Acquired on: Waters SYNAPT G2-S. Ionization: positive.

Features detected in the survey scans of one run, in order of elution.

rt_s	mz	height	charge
496	200.201	6.6e2	-
496	321.204	4.2e2	-
499	329.208	8.4e2	-
499	291.192	4.0e2	-
504	302.080	2.6e2	-
504	125.107	2.4e2	-
504	149.083	2.2e2	-
504	237.109	1.4e2	-
508	235.169	1.4e3	-
508	141.984	1.3e3	-
508	133.064	1.2e3	-
508	165.991	5.0e2	-
508	156.043	4.3e2	-
508	241.216	4.1e2	-
508	181.072	3.8e2	-
508	195.122	2.7e2	-
508	279.160	2.1e2	-
508	305.154	2.1e2	-
512	282.278	1.1e3	-
512	360.362	1.1e3	-
512	385.179	7.1e2	-
512	233.077	3.8e2	-
512	158.095	2.8e2	-
512	226.218	1.5e2	-
516	269.209	1.2e3	-
516	105.034	7.5e2	-
516	242.846	3.0e2	-
520	517.333	6.9e2	-
520	219.175	4.2e2	-
520	319.224	3.9e2	-
520	245.099	3.0e2	-
520	199.095	1.7e2	-
524	193.132	3.1e2	-
524	213.108	2.6e2	-
524	164.930	2.6e2	-
524	306.894	2.0e2	-
527	508.383	6.6e2	-
527	284.815	3.5e2	-
527	429.240	3.5e2	-
532	293.209	8.1e2	-
532	349.234	7.0e2	-
532	315.190	5.4e2	-
536	119.089	2.7e2	-
536	240.233	2.6e2	-
536	289.214	1.9e2	-
540	550.431	1.5e3	1
540	683.431	9.7e2	-
540	346.789	4.0e2	-
540	311.200	1.6e2	-
544	291.229	1.5e3	-
544	441.295	3.1e2	-
544	338.108	2.7e2	-
544	167.091	2.3e2	-
549	363.251	1.6e3	-
549	311.218	1.2e3	-
549	282.278	7.9e2	-
549	315.229	6.7e2	-
549	329.190	4.6e2	-
549	160.098	3.9e2	-
552	228.232	1.2e3	-
552	307.224	6.6e2	-
552	357.238	6.2e2	-
552	399.213	6.0e2	-
552	311.126	3.5e2	-
552	300.886	3.4e2	-
552	310.835	3.3e2	-
552	244.844	3.2e2	-
552	258.822	2.5e2	-
552	175.130	2.3e2	-
552	361.273	2.0e2	-
556	305.245	1.5e3	-
556	517.369	7.9e2	-
556	395.240	6.4e2	-
556	399.272	5.8e2	-
556	619.438	5.1e2	-
556	235.206	3.9e2	-
556	365.104	3.1e2	-
556	136.076	3.0e2	-
560	473.345	8.5e2	-
560	261.146	4.2e2	-
560	308.206	3.9e2	-
560	351.249	3.3e2	-
560	182.058	3.1e2	-
560	633.453	2.0e2	-
564	427.246	1.8e3	-
564	301.075	1.6e3	-
564	252.877	1.2e3	-
564	271.187	9.5e2	-
564	242.848	9.1e2	-
564	230.248	8.1e2	-
564	355.247	6.8e2	-
564	488.871	5.5e2	-
564	128.954	5.2e2	-
564	138.055	4.5e2	-
564	114.092	4.5e2	-
564	429.261	4.4e2	-
564	622.470	4.1e2	-
564	217.082	3.8e2	-
564	498.903	3.5e2	-
564	351.256	3.5e2	-
564	104.071	3.4e2	-
564	134.070	3.1e2	-
564	413.287	3.0e2	-
564	275.164	2.5e2	-
564	277.142	2.5e2	-
564	165.102	2.5e2	-
564	338.340	2.4e2	-
564	257.100	2.3e2	-
564	144.928	2.0e2	-
568	261.110	1.8e3	1
568	171.149	1.8e3	-
568	360.243	1.2e3	-
568	239.090	1.0e3	-
568	200.863	9.7e2	-
568	441.297	9.7e2	-
568	224.030	9.1e2	-
568	531.385	9.0e2	-
568	421.232	8.1e2	-
568	236.168	8.0e2	-
568	393.298	6.1e2	-
568	157.084	5.4e2	-
568	575.412	5.3e2	-
568	207.098	4.8e2	-
568	333.275	4.4e2	-
568	162.102	4.3e2	-
568	321.240	4.3e2	-
568	225.109	4.2e2	-
568	289.177	4.0e2	-
568	287.148	4.0e2	-
568	126.067	3.9e2	-
568	345.238	3.5e2	-
568	171.063	3.4e2	-
568	141.066	3.1e2	-
568	259.095	2.9e2	-
568	148.112	2.8e2	-
568	306.247	2.7e2	-
568	175.034	2.4e2	-
568	132.079	2.2e2	-
572	663.463	1.8e3	-
572	166.084	1.4e3	-
572	383.276	1.4e3	-
572	371.255	1.2e3	-
572	339.249	1.0e3	-
572	207.111	9.7e2	-
572	174.082	9.6e2	-
572	541.119	9.5e2	-
572	319.260	9.1e2	-
572	185.115	8.5e2	-
572	233.078	6.5e2	-
572	317.135	6.3e2	-
572	136.048	5.9e2	-
572	427.302	5.6e2	-
572	221.115	4.9e2	-
572	137.071	4.7e2	-
572	270.977	4.6e2	-
572	299.111	4.5e2	-
572	193.132	4.5e2	-
572	151.098	4.4e2	-
572	229.105	4.2e2	-
572	195.121	3.6e2	-
572	349.182	3.4e2	-
572	556.858	3.2e2	-
572	162.908	3.1e2	-
572	391.285	3.0e2	-
572	329.157	2.8e2	-
572	241.105	2.6e2	-
572	189.050	2.4e2	-
572	231.085	2.3e2	-
577	487.359	1.5e3	-
577	536.163	1.3e3	-
577	201.073	1.3e3	-
577	282.279	1.2e3	-
577	187.126	1.1e3	-
577	557.093	1.1e3	-
577	329.223	1.1e3	-
577	420.885	7.4e2	-
577	220.112	5.5e2	-
577	456.839	4.4e2	-
577	181.096	3.2e2	-
577	265.141	3.0e2	-
577	291.195	2.9e2	-
577	280.097	2.8e2	-
577	323.123	2.5e2	-
580	369.261	1.5e3	-
580	199.181	1.2e3	-
580	376.318	8.7e2	-
580	320.863	8.6e2	-
580	425.287	7.9e2	-
580	305.157	5.2e2	-
580	176.118	4.7e2	-
580	366.136	4.3e2	-
580	388.851	4.1e2	-
580	258.278	4.1e2	-
580	421.228	3.8e2	-
580	167.118	3.3e2	-
580	335.256	3.3e2	-
580	153.065	3.1e2	-
580	540.798	2.3e2	-
580	360.361	2.0e2	-
584	261.131	1.1e3	-
584	282.222	9.2e2	-
584	301.162	9.0e2	-
584	373.219	3.7e2	-
584	103.076	2.6e2	-
584	166.109	2.5e2	-
584	327.179	1.9e2	-
584	152.107	1.6e2	-
588	430.912	1.6e3	-
588	668.619	1.5e3	-
588	353.267	5.7e2	-
588	285.131	5.4e2	-
588	250.178	5.0e2	-
588	174.938	4.6e2	-
588	235.130	4.2e2	-
588	167.080	4.1e2	-
588	302.078	3.9e2	-
588	268.849	3.7e2	-
588	149.082	3.6e2	-
588	359.204	3.3e2	-
588	624.848	2.8e2	-
588	139.123	2.8e2	-
588	158.031	2.7e2	-
588	410.855	2.7e2	-
592	174.128	9.6e2	-
592	545.400	9.1e2	-
592	245.100	9.0e2	-
592	226.159	5.5e2	-
592	251.125	4.0e2	-
592	501.373	3.9e2	-
592	121.040	3.8e2	-
592	524.823	3.5e2	-
592	313.162	3.5e2	-
592	139.087	3.3e2	-
592	180.114	2.9e2	-
592	191.128	2.8e2	-
592	258.141	2.6e2	-
592	192.113	2.1e2	-
592	141.102	1.8e2	-
596	243.120	1.1e3	-
596	215.089	1.0e3	-
596	457.350	9.5e2	-
596	378.900	8.2e2	-
596	702.864	5.4e2	-
596	343.130	4.5e2	-
596	338.107	2.7e2	-
596	120.081	2.7e2	-
596	660.797	2.6e2	-
596	228.234	2.3e2	-
596	346.789	1.9e2	-
600	138.103	9.6e2	-
600	466.319	5.9e2	-
600	274.171	5.4e2	-
600	379.113	5.0e2	-
600	336.837	3.5e2	-
600	327.100	3.3e2	-
600	155.155	3.0e2	-
600	582.862	2.7e2	-
600	321.203	2.0e2	-
605	315.178	9.3e2	-
605	136.021	4.5e2	-
605	447.100	3.6e2	-
605	308.207	3.5e2	-
605	291.156	3.4e2	-
605	178.133	3.2e2	-
605	405.171	3.2e2	-
605	135.092	2.8e2	-
605	295.152	2.7e2	-
605	178.159	2.5e2	-
605	171.062	2.2e2	-
605	113.071	2.0e2	-
605	219.109	1.7e2	-
608	152.119	5.1e2	-
608	203.128	2.4e2	-
608	368.425	2.2e2	-
611	271.188	9.9e2	-
611	770.847	5.4e2	-
611	566.884	5.1e2	-
611	294.939	5.0e2	-
611	164.118	4.0e2	-
611	289.124	3.4e2	-
611	771.611	3.2e2	-
611	702.854	2.9e2	-
611	133.076	2.9e2	-
611	307.191	2.9e2	-
611	221.162	2.8e2	-
611	165.048	2.4e2	-
611	127.087	2.3e2	-
611	206.190	2.1e2	-
611	179.128	1.7e2	-
611	351.215	1.6e2	-
616	427.338	1.6e3	-
616	495.339	1.5e3	-
616	242.925	1.2e3	-
616	471.365	1.0e3	-
616	125.071	6.4e2	-
616	201.111	5.4e2	-
616	515.391	3.9e2	-
616	166.111	3.2e2	-
616	514.873	3.1e2	-
616	164.107	2.8e2	-
616	179.119	2.2e2	-
616	263.122	2.0e2	-
616	192.139	1.9e2	-
616	207.124	1.9e2	-
619	634.874	5.2e2	-
619	299.183	3.1e2	-
619	227.955	2.8e2	-
619	252.196	2.6e2	-
619	150.977	2.3e2	-
619	174.103	2.3e2	-
619	309.168	2.2e2	-
619	249.182	2.2e2	-
619	165.140	2.1e2	-
619	184.133	1.8e2	-
619	264.928	1.3e2	-
624	446.886	6.0e2	-
624	388.849	3.8e2	-
624	151.087	3.4e2	-
624	161.019	2.8e2	-
624	188.121	2.7e2	-
624	718.835	2.2e2	-
628	524.360	1.2e3	2
628	285.204	6.0e2	-
628	343.172	5.9e2	-
628	175.132	4.5e2	-
628	745.589	3.9e2	-
628	190.098	3.3e2	-
628	838.834	2.8e2	-
628	229.083	1.9e2	-
632	705.509	5.5e2	-
632	285.133	5.2e2	-
632	236.166	4.8e2	-
632	368.869	3.8e2	-
632	185.888	3.4e2	-
632	329.230	3.4e2	-
632	692.831	2.8e2	-
632	249.110	2.1e2	-
632	214.253	1.9e2	-
632	262.147	1.2e2	-
636	259.115	5.2e2	-
636	399.310	3.0e2	-
636	184.980	2.6e2	-
636	153.114	2.6e2	-
636	190.109	2.5e2	-
636	134.097	2.4e2	-
636	100.076	2.3e2	-
636	336.127	2.2e2	-
636	325.198	2.1e2	-
636	237.111	1.7e2	-
636	292.071	1.6e2	-
639	429.238	1.5e3	-
639	566.888	8.2e2	-
639	111.092	7.3e2	-
639	190.135	2.9e2	-
639	175.085	2.8e2	-
639	136.076	2.6e2	-
639	126.079	2.5e2	-
639	206.140	2.2e2	-
639	385.182	1.4e2	-
644	161.107	3.6e2	-
644	165.139	2.7e2	-
644	259.150	2.6e2	-
644	162.128	1.9e2	-
644	178.097	1.8e2	-
644	761.563	1.5e2	-
644	493.350	1.3e2	-
647	182.190	3.3e2	-
647	156.080	3.2e2	-
647	164.144	2.9e2	-
647	192.113	2.4e2	-
647	262.179	2.3e2	-
647	166.124	2.3e2	-
647	379.916	2.1e2	-
647	182.894	2.1e2	-
647	828.813	2.1e2	-
647	272.152	2.1e2	-
647	126.090	2.0e2	-
652	498.899	5.9e2	-
652	290.075	3.6e2	-
652	167.083	3.3e2	-
652	177.114	3.3e2	-
652	760.818	3.2e2	-
652	429.243	2.9e2	-
652	163.123	2.7e2	-
652	208.133	2.6e2	-
652	168.115	2.4e2	-
652	307.154	2.0e2	-
652	158.030	2.0e2	-
655	139.098	5.0e2	-
655	280.097	2.9e2	-
655	217.144	1.8e2	-
655	399.305	1.8e2	-
655	515.890	1.7e2	-
655	132.081	1.7e2	-
660	179.064	1.2e3	-
660	150.103	5.2e2	-
660	172.112	2.8e2	-
660	326.378	2.7e2	-
660	626.845	2.1e2	-
660	333.154	1.8e2	-
